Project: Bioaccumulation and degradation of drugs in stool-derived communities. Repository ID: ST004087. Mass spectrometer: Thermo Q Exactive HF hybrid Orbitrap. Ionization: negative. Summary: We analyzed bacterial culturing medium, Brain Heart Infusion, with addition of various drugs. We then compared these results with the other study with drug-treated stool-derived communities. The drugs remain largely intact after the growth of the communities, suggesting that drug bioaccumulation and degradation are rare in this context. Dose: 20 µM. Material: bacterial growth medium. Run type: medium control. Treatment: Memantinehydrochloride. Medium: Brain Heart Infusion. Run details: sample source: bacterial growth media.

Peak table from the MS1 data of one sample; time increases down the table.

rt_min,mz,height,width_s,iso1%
0.34,100.933,1.2e6,4,-
0.34,144.923,8.2e5,3,-
0.34,299.919,8.1e5,1,12
0.34,187.941,7.9e5,2,-
0.34,232.931,4.0e5,2,20
0.34,163.897,2.9e5,1,-
0.34,146.965,2.8e5,1,-
0.34,218.929,2.8e5,1,-
0.34,362.876,2.6e5,3,30
0.34,129.936,2.6e5,3,-
0.34,150.941,2.5e5,1,-
0.34,265.851,2.2e5,1,-
0.34,221.903,2.1e5,3,-
0.34,134.046,2.0e5,4,-
0.34,116.920,2.0e5,1,-
0.34,229.937,1.9e5,2,-
0.34,114.933,1.6e5,1,-
0.34,140.912,1.5e5,1,-
0.34,142.909,1.3e5,1,-
0.34,257.035,3.8e5,2,-
0.34,231.033,3.4e5,2,-
0.34,282.959,3.1e5,3,-
0.34,207.931,1.7e5,2,-
0.34,197.963,1.5e5,2,-
0.34,228.070,1.3e5,4,-
0.35,258.916,3.8e5,8,-
0.35,240.911,2.4e5,4,-
0.35,180.973,1.8e5,3,-
0.35,140.985,1.6e5,3,-
0.35,102.956,1.5e5,4,-
0.35,277.021,1.4e5,2,-
0.36,203.002,6.8e5,2,9
0.36,188.986,2.8e5,3,-
0.36,180.899,2.7e5,3,-
0.36,135.970,2.6e5,3,-
0.37,128.035,1.5e6,3,-
0.37,68.995,1.0e6,3,-
0.37,180.030,3.7e5,2,-
0.37,215.033,1.6e5,3,-
0.37,326.904,1.3e5,5,-
